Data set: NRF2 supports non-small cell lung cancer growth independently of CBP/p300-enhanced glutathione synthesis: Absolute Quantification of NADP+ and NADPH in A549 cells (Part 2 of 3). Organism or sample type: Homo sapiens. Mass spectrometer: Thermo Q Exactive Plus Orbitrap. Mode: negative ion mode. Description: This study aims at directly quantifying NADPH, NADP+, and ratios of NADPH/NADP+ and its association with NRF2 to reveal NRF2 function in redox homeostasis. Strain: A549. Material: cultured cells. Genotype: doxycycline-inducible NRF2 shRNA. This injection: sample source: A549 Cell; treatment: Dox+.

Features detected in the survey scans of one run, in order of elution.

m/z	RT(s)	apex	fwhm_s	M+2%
154.944	309	2.4e5	1	-
403.556	309	8.0e4	5	-
99.007	309	2.2e5	5	-
94.981	309	1.1e6	2	-
60.017	310	1.9e6	5	-
156.944	310	1.1e6	4	-
78.959	311	4.0e5	4	-
82.954	311	2.2e5	3	-
172.951	311	1.0e5	11	-
366.994	311	7.4e4	148	-
155.947	311	1.7e6	1	-
175.043	311	1.0e6	3	-
338.989	311	1.2e5	5	-
60.017	312	1.8e6	1	-
127.002	313	1.9e6	6	-
132.982	313	4.2e5	3	-
78.959	313	5.2e5	2	-
172.952	313	8.9e4	2	-
156.944	313	1.1e6	4	-
94.981	314	1.1e6	3	-
142.021	314	1.5e6	2	-
175.043	314	1.0e6	3	-
78.959	314	5.6e5	1	-
60.017	315	1.8e6	1	-
94.981	316	1.1e6	2	-
76.970	316	3.1e5	6	-
82.954	316	2.1e5	7	-
289.961	317	5.1e5	8	-
526.926	317	9.0e4	8	-
94.981	317	1.1e6	2	-
175.043	317	1.0e6	3	-
78.959	317	6.8e5	3	-
73.030	317	4.1e5	8	-
402.995	317	6.9e5	8	-
504.944	317	4.6e5	8	-
580.930	317	1.5e5	8	-
602.913	317	1.1e5	8	-
500.964	317	7.5e4	8	-
155.947	318	1.8e6	16	-
156.944	318	1.3e6	3	-
240.977	318	1.2e5	8	-
127.002	319	1.8e6	2	-
216.989	319	1.1e5	53	-
172.952	319	8.7e4	5	-
172.951	319	9.7e4	9	-
94.981	319	1.1e6	3	-
132.982	320	4.4e5	5	-
73.030	320	3.8e5	3	-
60.017	321	1.9e6	1	-
156.944	321	1.2e6	14	-
132.982	321	4.6e5	3	-
175.043	321	1.0e6	6	-
127.002	322	1.9e6	4	-
76.970	322	3.1e5	2	-
96.970	322	2.5e5	4	-
94.981	322	1.1e6	2	-
73.030	323	4.0e5	2	-
78.959	323	2.7e5	13	-
68.996	324	1.2e5	28	-
94.981	324	1.1e6	2	-
61.021	324	7.1e4	7	-
76.970	325	3.5e5	3	-
132.982	325	3.9e5	2	-
94.981	325	1.1e6	2	-
116.929	325	2.0e5	21	-
73.030	326	3.9e5	7	-
60.017	326	1.9e6	1	-
175.043	326	1.0e6	3	-
132.982	326	4.1e5	3	-
99.007	326	2.3e5	15	-
96.970	328	2.3e5	8	-
99.007	328	2.1e5	2	-
94.981	328	1.1e6	3	-
76.970	328	3.0e5	3	-
127.002	329	1.9e6	4	-
142.021	330	1.5e6	2	-
155.947	330	1.6e6	2	-
175.043	330	9.7e5	2	-
132.982	330	4.1e5	3	-
99.007	330	1.9e5	3	-
141.012	331	2.7e5	11	-
172.951	332	9.7e4	17	-
154.941	332	1.2e5	9	-
99.007	333	2.0e5	2	-
154.954	334	9.7e4	16	-
127.002	334	1.9e6	4	-
76.970	334	3.1e5	1	-
73.030	334	4.0e5	3	-
60.017	335	1.9e6	5	-
155.947	335	1.7e6	5	-
94.981	335	1.1e6	4	-
156.944	336	1.1e6	3	-
73.030	336	3.8e5	3	-
96.970	336	2.1e5	2	-
99.007	337	2.0e5	7	-
132.982	337	4.2e5	12	-
155.947	338	1.7e6	7	-
419.089	338	1.4e6	7	4
410.083	338	9.5e4	5	-
209.041	338	7.5e4	6	-
175.043	338	1.1e6	12	-
73.030	338	3.9e5	1	-
96.970	338	2.1e5	1	-
172.951	338	1.0e5	18	-
61.989	338	1.0e6	67	-
156.944	339	1.1e6	8	-
116.929	339	2.1e5	14	-
127.002	341	1.9e6	7	-
155.002	341	4.0e5	8	-
78.959	342	2.5e5	3	-
96.970	342	2.1e5	4	-
76.970	342	3.0e5	3	-
142.021	343	1.6e6	6	-
73.030	343	3.9e5	2	-
371.539	343	3.7e5	7	-
94.981	343	1.2e6	7	-
96.970	343	2.3e5	3	-
141.013	343	2.6e5	5	-
142.021	344	1.6e6	5	-
155.947	344	1.5e6	2	-
173.958	344	1.2e6	3	-
372.040	344	9.1e4	7	-
172.966	344	8.1e4	21	-
73.030	345	4.1e5	4	-
172.951	345	9.6e4	9	-
116.929	345	2.0e5	2	-
132.982	346	4.4e5	1	-
155.947	346	1.6e6	3	-
94.981	346	1.0e6	2	-
94.981	347	1.1e6	1	-
76.970	347	3.2e5	3	-
68.996	347	1.2e5	17	-
156.944	348	1.1e6	3	-
96.970	348	2.1e5	2	-
73.030	348	3.5e5	3	-
142.021	349	1.5e6	3	-
94.981	349	1.1e6	2	-
96.970	349	2.0e5	7	-
173.958	349	1.1e6	3	-
175.043	349	1.1e6	3	-
99.007	349	2.2e5	19	-
360.977	349	1.2e5	370	-
141.013	349	2.8e5	7	-
172.952	349	1.0e5	10	-
172.951	349	9.6e4	11	-
132.982	350	4.6e5	3	-
73.030	352	3.9e5	3	-
60.017	352	1.7e6	1	-
76.970	352	3.0e5	3	-
94.981	353	1.1e6	3	-
142.021	353	1.5e6	3	-
173.958	354	1.2e6	4	-
603.958	354	3.2e5	14	-
155.947	354	1.8e6	9	-
625.939	354	2.2e5	11	-
141.026	354	9.1e4	3	-
127.002	355	1.8e6	3	-
94.981	355	1.1e6	3	-
76.970	355	2.9e5	2	-
134.048	355	9.0e4	13	-
141.012	355	2.7e5	10	-
156.944	356	1.2e6	13	-
587.980	356	9.5e4	12	-
301.977	356	8.5e4	11	-
132.982	356	4.4e5	5	-
76.970	356	3.1e5	2	-
116.929	357	2.1e5	14	-
173.958	357	1.3e6	3	-
175.043	357	1.0e6	7	-
549.954	357	1.3e5	14	-
523.991	357	1.1e5	14	-
293.486	357	8.0e4	13	-
521.008	357	7.8e4	12	-
301.475	357	6.3e5	14	-
527.971	357	6.2e5	14	-
154.942	357	1.4e5	19	-
94.981	358	1.2e6	4	-
172.952	358	9.0e4	3	-
172.951	358	8.8e4	7	-
78.959	358	3.0e5	4	-
73.030	358	4.0e5	4	-
155.947	359	1.5e6	3	-
142.021	360	1.5e6	7	-
73.030	360	3.7e5	2	-
155.947	361	1.6e6	6	-
78.959	361	2.1e5	2	-
94.981	363	1.1e6	3	-
141.012	363	2.5e5	8	-
60.017	364	1.8e6	1	-
142.021	364	1.5e6	4	-
78.959	364	2.1e5	3	-
82.954	365	2.1e5	1	-
142.021	365	1.6e6	1	-
73.030	365	3.4e5	2	-
60.017	365	1.9e6	5	-
132.982	366	3.9e5	5	-
127.002	366	1.9e6	6	-
76.970	367	3.1e5	4	-
82.954	367	2.1e5	4	-
78.959	367	2.0e5	4	-
